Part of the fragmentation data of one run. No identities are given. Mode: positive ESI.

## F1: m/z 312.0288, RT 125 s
143.060; 4 / 144.068; 9 / 171.055; 9 / 172.063; 100 / 173.066; 10
188.083; 7 / 189.090; 38 / 190.093; 4 / 214.084; 4 / 230.103; 3
231.112; 7 / 250.982; 61 / 251.985; 7 / 252.979; 69 / 253.982; 8
265.994; 4 / 267.991; 4 / 310.030; 98 / 312.028; 98

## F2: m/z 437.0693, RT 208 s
80.050; 10 / 84.056; 13 / 110.072; 24 / 122.072; 100 / 123.075; 6
139.098; 3 / 166.061; 7 / 310.030; 17 / 311.033; 3 / 312.028; 18
437.068; 26

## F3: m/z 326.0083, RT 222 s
132.068; 27 / 136.050; 25 / 146.047; 8 / 153.077; 19 / 158.047; 7
185.058; 6 / 200.069; 9 / 201.077; 15 / 202.085; 69 / 203.088; 8
216.064; 9 / 224.966; 13 / 226.964; 13 / 228.064; 8 / 236.966; 9
238.964; 11 / 242.976; 10 / 244.975; 11 / 245.090; 31 / 252.961; 8
254.958; 9 / 264.961; 7 / 266.959; 10 / 294.982; 16 / 296.981; 11
308.980; 6 / 324.009; 90 / 326.007; 100

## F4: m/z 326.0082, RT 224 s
132.069; 23 / 136.051; 19 / 146.048; 8 / 153.077; 15 / 158.048; 8
174.042; 7 / 190.085; 6 / 200.070; 6 / 201.077; 20 / 202.085; 69
203.088; 11 / 216.065; 11 / 224.966; 10 / 226.964; 12 / 228.064; 8
236.966; 13 / 238.965; 12 / 242.977; 9 / 244.974; 7 / 245.091; 27
254.959; 9 / 264.961; 10 / 266.959; 11 / 294.983; 11 / 296.982; 12
308.980; 9 / 324.009; 94 / 326.007; 100

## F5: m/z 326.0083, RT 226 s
132.069; 27 / 136.051; 12 / 146.048; 9 / 153.077; 12 / 158.048; 7
174.042; 7 / 200.070; 8 / 201.077; 20 / 202.085; 74 / 203.088; 9
216.065; 13 / 224.966; 12 / 226.964; 13 / 228.065; 10 / 236.967; 12
238.964; 13 / 242.976; 7 / 244.974; 7 / 245.091; 31 / 252.962; 7
264.960; 10 / 266.959; 12 / 294.984; 10 / 296.982; 9 / 306.984; 7
308.981; 7 / 324.010; 91 / 326.008; 100

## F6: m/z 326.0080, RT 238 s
132.068; 23 / 146.048; 8 / 158.047; 6 / 174.042; 7 / 190.085; 6
200.069; 6 / 201.077; 20 / 202.084; 69 / 203.088; 9 / 216.064; 11
224.966; 9 / 226.964; 10 / 228.064; 8 / 236.966; 11 / 238.964; 12
242.976; 5 / 244.974; 5 / 245.090; 27 / 252.961; 5 / 254.958; 5
264.960; 10 / 266.959; 11 / 294.982; 5 / 296.980; 5 / 306.982; 6
308.980; 7 / 324.009; 93 / 326.007; 100

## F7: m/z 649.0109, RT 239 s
202.085; 12 / 245.091; 20 / 294.980; 6 / 296.981; 7 / 324.009; 100
325.012; 11 / 326.007; 92 / 327.009; 11

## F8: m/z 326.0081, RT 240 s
132.068; 23 / 146.047; 8 / 158.047; 6 / 174.042; 7 / 190.085; 6
200.069; 6 / 201.077; 19 / 202.085; 69 / 203.088; 9 / 216.064; 11
224.966; 8 / 226.964; 9 / 228.064; 8 / 236.966; 11 / 238.964; 11
242.976; 5 / 244.975; 6 / 245.091; 28 / 252.960; 5 / 254.959; 5
264.961; 10 / 266.959; 11 / 294.982; 6 / 296.981; 6 / 306.982; 6
308.981; 7 / 324.009; 91 / 326.007; 100

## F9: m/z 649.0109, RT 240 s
202.085; 14 / 245.091; 20 / 294.982; 6 / 296.982; 5 / 306.984; 5
308.981; 6 / 324.009; 98 / 325.012; 15 / 326.008; 100 / 327.010; 13

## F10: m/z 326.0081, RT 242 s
132.068; 22 / 146.048; 7 / 158.048; 6 / 174.042; 7 / 190.085; 6
200.069; 7 / 201.077; 19 / 202.085; 66 / 203.088; 9 / 216.064; 11
224.966; 9 / 226.964; 10 / 228.064; 7 / 236.966; 10 / 238.964; 12
242.976; 4 / 244.975; 5 / 245.091; 28 / 252.961; 5 / 254.959; 5
264.961; 10 / 266.959; 11 / 294.983; 5 / 296.981; 5 / 306.983; 6
308.981; 7 / 324.009; 92 / 326.007; 100

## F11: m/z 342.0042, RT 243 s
82.029; 13 / 86.036; 6 / 124.051; 31 / 136.051; 9 / 151.061; 8
152.046; 100 / 153.049; 6 / 153.077; 8 / 169.072; 8 / 173.937; 5
324.009; 5

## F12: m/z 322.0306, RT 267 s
120.056; 11 / 132.068; 32 / 137.082; 12 / 146.047; 14 / 158.047; 11
174.043; 16 / 200.071; 13 / 201.077; 27 / 202.085; 100 / 216.064; 18
224.966; 14 / 228.065; 13 / 236.966; 21 / 242.976; 12 / 245.091; 79
264.962; 16 / 294.984; 10 / 306.982; 12

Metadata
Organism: Axinella (sponge)
Preparation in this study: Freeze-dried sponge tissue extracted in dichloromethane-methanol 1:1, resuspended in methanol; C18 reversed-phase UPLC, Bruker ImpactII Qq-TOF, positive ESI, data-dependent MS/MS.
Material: frozen sponge tissue
Extract: dichloromethane-methanol (1:1)
Method: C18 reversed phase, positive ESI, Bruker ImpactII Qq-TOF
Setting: Solomon Islands
Study: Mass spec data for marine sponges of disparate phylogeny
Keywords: Marine sponge, Natural products
